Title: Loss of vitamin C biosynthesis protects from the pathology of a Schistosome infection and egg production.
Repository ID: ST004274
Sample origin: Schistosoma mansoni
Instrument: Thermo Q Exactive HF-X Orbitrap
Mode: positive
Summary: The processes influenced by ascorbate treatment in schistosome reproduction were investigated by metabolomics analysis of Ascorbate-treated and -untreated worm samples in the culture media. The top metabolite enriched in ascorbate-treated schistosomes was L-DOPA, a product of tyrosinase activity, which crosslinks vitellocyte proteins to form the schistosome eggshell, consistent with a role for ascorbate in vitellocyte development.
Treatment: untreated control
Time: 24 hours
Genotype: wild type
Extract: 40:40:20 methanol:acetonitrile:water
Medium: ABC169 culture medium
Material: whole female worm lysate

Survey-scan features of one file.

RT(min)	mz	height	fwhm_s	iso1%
7.45	129.065	3.7e6	12	-
7.47	90.055	3.7e8	6	3
7.47	104.107	1.1e8	6	-
7.47	118.086	1.7e7	9	-
7.47	169.058	4.2e6	3	-
7.49	147.076	1.4e8	5	1
7.52	90.055	2.0e8	5	-
7.52	132.077	1.3e8	5	-
7.52	130.050	9.6e7	3	-
7.52	84.044	3.2e7	7	-
7.56	146.092	8.1e6	9	3
7.60	106.086	4.7e6	9	4
7.62	84.044	6.9e7	3	-
7.62	118.086	2.1e7	9	3
7.62	147.080	3.1e6	7	-
7.64	132.077	3.1e8	10	2
7.64	131.053	1.0e7	11	8
7.64	171.076	4.3e6	14	7
7.66	147.076	4.5e8	14	5
7.66	130.050	2.5e8	11	0
7.66	169.058	1.0e7	15	3
7.66	185.032	5.3e6	16	5
7.66	101.071	3.1e6	11	-
7.73	123.055	5.4e6	15	-
7.75	90.055	5.5e7	5	-
7.77	168.044	1.1e8	10	1
7.77	133.060	1.2e7	5	4
7.77	190.025	3.0e6	13	-
7.79	90.055	4.2e7	5	-
7.81	664.114	1.8e7	10	19
7.83	147.076	1.1e8	6	-
7.83	148.060	3.9e7	6	-
7.83	133.061	2.2e7	7	2
7.83	118.086	2.2e7	10	-
7.83	106.050	5.9e6	3	-
7.83	104.070	3.7e6	15	3
7.85	123.055	1.1e7	13	4
7.85	152.048	3.9e6	8	-
7.85	276.118	3.6e6	9	-
7.86	106.050	1.2e7	3	-
7.86	76.039	4.6e6	6	-
7.88	116.071	1.7e7	7	-
7.90	147.076	3.4e7	6	-
7.92	148.060	6.3e7	6	3
7.94	212.095	4.1e7	39	4
7.94	122.081	5.5e6	9	-
7.94	194.102	3.5e6	9	5
7.98	216.063	2.2e7	8	2
8.00	83.060	5.4e6	119	-
8.00	250.050	3.5e6	10	-
8.02	106.050	3.6e7	10	-
8.02	122.081	6.2e6	5	-
8.04	118.086	3.2e7	5	-
8.04	251.069	3.6e6	9	6
8.09	184.073	1.1e8	10	3
8.09	262.050	4.9e6	8	3
8.09	176.102	3.8e6	9	-
8.11	219.097	2.3e7	8	4
8.11	348.070	1.7e7	9	6
8.11	276.118	1.1e7	7	6
8.15	116.070	2.9e7	14	-
8.17	245.113	7.0e6	9	6
8.19	148.060	1.2e8	5	-
8.19	130.050	2.6e7	6	-
8.19	84.044	1.7e7	6	6
8.19	90.091	1.3e7	7	-
8.21	308.091	6.2e7	10	6
8.21	330.072	1.0e7	9	6
8.21	102.055	6.1e6	5	4
8.21	346.046	5.1e6	8	8
8.21	365.104	3.0e6	14	13
8.25	149.063	6.4e6	7	6
8.26	130.050	2.8e7	6	3
8.26	118.086	2.6e7	10	-
8.28	84.044	1.6e7	5	-
8.32	90.091	4.3e7	10	-
8.38	399.144	1.4e7	23	9
8.38	90.055	9.0e6	7	-
8.38	134.045	9.0e6	7	2
8.38	95.060	3.3e6	55	-
8.40	90.091	5.4e7	5	3
8.40	489.112	4.4e6	9	14
8.44	90.091	4.6e7	5	4
8.46	116.070	1.9e7	24	-
8.47	90.055	9.0e6	5	-
8.49	116.071	1.3e7	6	-
8.49	241.030	4.9e6	9	3
8.51	118.086	6.3e7	10	4
8.51	90.091	4.7e7	10	-
8.51	90.055	8.8e6	16	-
8.51	122.081	8.0e6	30	-
8.51	104.107	5.5e6	18	-
8.51	258.109	3.6e6	5	-
8.61	118.086	1.6e8	7	5
8.61	156.077	3.5e7	16	3
8.61	258.110	2.5e7	3	3
8.61	239.106	1.2e7	3	-
8.61	122.081	9.6e6	16	-
8.61	250.051	8.8e6	14	4
8.61	234.077	8.5e6	14	3
8.61	147.076	8.4e6	5	2
8.61	130.050	7.2e6	5	-
8.61	261.087	2.7e6	3	-
8.63	110.071	8.3e6	19	-
8.65	203.052	1.7e7	9	3
8.65	244.079	4.0e6	7	5
8.65	219.026	3.9e6	8	3
8.66	83.060	4.2e6	14	-
8.70	276.118	2.6e6	8	7
8.72	338.111	3.1e6	7	3
8.78	118.086	3.9e7	7	-
8.82	83.060	4.4e6	15	-
8.86	118.086	7.7e7	3	3
8.86	116.070	2.3e7	10	-
8.86	90.055	7.6e6	40	-
8.86	258.109	5.0e6	5	-
8.89	123.055	5.9e6	36	-
8.99	118.086	5.4e7	6	4
8.99	116.070	1.9e7	8	-
8.99	258.109	4.1e6	5	-
9.07	83.060	4.1e6	7	-
9.10	293.097	4.0e6	10	6
9.16	428.036	3.1e7	11	6
9.22	116.070	1.0e7	13	-
9.26	116.071	9.1e6	7	-
9.41	156.077	2.6e7	16	4
9.41	118.086	2.1e7	5	-
9.41	122.081	9.6e6	36	-
9.41	110.071	6.1e6	13	2
9.41	83.060	4.8e6	23	-
9.41	95.060	4.5e6	30	-
9.41	104.070	2.6e6	58	-
9.47	118.086	6.9e7	6	2
9.47	116.070	1.5e7	18	-
9.47	258.109	2.7e6	3	-
9.51	123.055	5.2e6	18	-
9.53	122.081	7.4e6	8	-
9.55	110.071	5.4e6	24	-
9.64	83.060	4.0e6	8	-
9.70	118.086	5.2e7	7	4
9.74	116.070	6.6e6	6	-
9.74	83.060	4.1e6	23	-
9.95	529.971	1.4e7	14	14
9.97	570.997	4.2e6	14	20
9.97	181.028	3.5e6	15	4
9.99	508.002	5.5e7	14	8
10.01	212.095	5.4e7	20	5
10.01	165.050	3.3e6	15	3
10.04	118.086	4.8e7	5	2
10.04	116.070	1.3e7	15	-
10.06	156.076	1.4e7	6	-
10.14	122.081	5.9e6	7	-
10.14	83.060	4.1e6	18	-
10.14	95.060	3.3e6	17	-
10.16	116.070	7.0e6	13	-
10.18	156.077	1.9e7	7	-
10.22	110.071	4.3e6	8	-
10.24	156.077	1.9e7	9	4
10.26	110.071	5.5e6	8	-
10.29	118.086	1.4e7	6	-
10.41	293.097	3.9e6	14	-
10.43	116.070	5.8e6	5	-
10.54	118.086	1.1e7	6	-
10.56	83.060	3.6e6	18	-
10.58	203.150	3.4e6	10	5
10.72	116.071	5.3e6	8	-
10.72	83.060	3.2e6	8	-
10.74	118.086	1.4e8	7	5
10.74	156.077	1.8e7	42	3
10.76	110.071	4.0e6	30	-
10.77	118.086	1.8e7	5	-
10.77	254.161	6.0e6	24	6
10.77	95.060	3.3e6	22	-
10.77	444.030	2.8e6	10	10
10.91	116.070	1.0e7	10	-
10.91	189.159	3.8e6	13	6
11.06	83.060	3.4e6	9	-
11.08	116.070	1.3e7	8	-
11.08	133.097	7.9e6	17	2
11.14	116.071	1.2e7	7	-
11.16	118.086	1.0e7	6	-
11.24	118.086	1.2e7	5	-
11.24	83.060	3.6e6	46	-
11.24	95.060	2.8e6	10	-
11.41	118.086	9.8e6	9	-
11.47	156.076	8.9e6	8	-
11.55	523.997	5.3e6	10	7
11.64	116.070	7.6e6	10	-
11.64	122.081	4.5e6	15	-
11.74	95.060	3.3e6	25	-
11.82	118.086	1.4e7	10	-
11.82	156.076	1.0e7	24	-
11.82	122.081	5.0e6	32	-
11.82	95.060	4.1e6	35	-
11.95	118.086	2.7e7	7	-
11.99	147.113	9.2e6	3	-
11.99	84.081	4.1e6	5	-
11.99	83.060	3.1e6	38	-
12.03	147.113	3.0e7	3	-
12.03	130.086	1.1e7	5	-
12.05	84.081	1.0e7	3	-
12.05	116.070	7.0e6	31	-
12.09	84.081	1.6e7	6	-
12.12	147.113	6.2e7	16	5
12.12	130.086	2.4e7	16	3
12.14	118.086	2.1e7	18	-
12.16	84.081	1.6e7	6	4
12.20	84.081	1.8e7	16	3
12.24	156.076	8.8e6	12	-
12.40	156.076	9.4e6	19	-
12.40	84.081	6.7e6	6	-
12.40	122.081	5.6e6	10	-
12.40	176.122	4.0e6	4	-
12.40	123.055	3.3e6	10	-
12.51	175.119	2.1e8	7	6
12.51	118.086	3.1e7	13	-
12.51	212.095	1.8e7	10	-
12.51	116.070	6.9e6	10	-
12.51	95.060	5.2e6	10	-
12.51	84.081	3.9e6	5	-
12.61	112.087	3.4e6	17	-
12.63	118.086	2.3e7	6	-
12.67	212.095	2.4e7	17	-
12.67	95.060	6.0e6	15	-
12.67	123.055	3.1e6	19	4
12.72	88.076	3.0e6	30	-
12.74	116.070	8.0e6	13	-
12.76	118.086	2.6e7	9	-
12.80	146.081	3.1e6	20	-
12.86	118.086	3.5e7	4	2
13.03	118.086	1.9e7	10	-
13.05	156.076	9.7e6	7	-
13.05	122.081	8.2e6	7	-
13.05	95.060	5.6e6	20	-
13.05	112.087	2.9e6	7	-
13.05	88.076	2.7e6	12	-
13.05	136.061	2.6e6	22	-
13.15	116.070	4.6e6	9	-
13.21	156.077	1.0e7	11	-
13.21	122.081	7.6e6	9	-
13.27	118.086	1.8e7	6	3
13.27	112.087	3.8e6	11	-
13.31	175.119	1.5e7	15	-
13.31	95.060	6.1e6	6	-
13.31	112.087	4.2e6	5	-
13.35	118.086	2.0e7	6	3
13.42	118.086	2.7e7	4	-
13.42	122.081	8.9e6	5	-
13.42	95.060	7.8e6	10	-
13.42	116.071	5.3e6	13	-
13.42	83.060	3.9e6	5	-
13.42	146.081	3.4e6	15	-
13.42	88.076	3.1e6	5	-
13.42	136.062	3.1e6	9	-
13.42	104.070	2.6e6	5	-
13.50	118.086	2.4e7	10	-
13.50	156.077	9.5e6	9	-
13.50	122.081	8.5e6	7	-
13.50	116.070	4.4e6	9	-
13.50	83.060	3.1e6	8	-
13.50	136.062	3.0e6	9	-
13.50	88.076	2.8e6	16	-
13.56	95.060	5.0e6	8	-
13.60	95.060	5.4e6	5	-
13.66	116.071	3.9e6	6	-
13.74	95.060	6.3e6	16	-
13.75	186.034	6.0e6	27	-
13.75	116.071	4.2e6	8	-
13.75	136.062	3.4e6	5	-
13.77	118.086	2.7e7	15	-
13.77	212.095	1.5e7	14	-
13.77	122.081	1.1e7	13	-
13.77	156.077	1.1e7	15	4
13.77	88.076	3.1e6	20	-
13.77	110.071	2.8e6	14	-
13.77	104.070	2.8e6	13	-
13.89	118.086	5.3e7	5	5
14.04	122.081	5.9e6	5	-
14.08	118.086	3.1e7	8	-
14.08	83.060	4.3e6	14	-
14.10	122.081	1.1e7	13	-
14.10	95.060	8.0e6	12	-
14.10	186.034	5.9e6	3	-
14.10	116.070	3.8e6	12	-
14.16	136.062	3.1e6	12	-
14.18	122.081	9.5e6	13	-
14.20	118.086	1.8e7	6	-
14.31	118.086	2.1e7	5	-
14.35	212.095	1.6e7	14	-
14.35	156.077	9.1e6	14	-
14.35	112.087	5.3e6	14	-
14.35	88.076	3.0e6	12	4
14.35	104.070	2.8e6	8	-
14.37	118.086	2.0e7	9	-
14.37	122.081	1.3e7	15	2
14.41	186.034	6.8e6	15	3
14.45	95.060	6.5e6	8	-
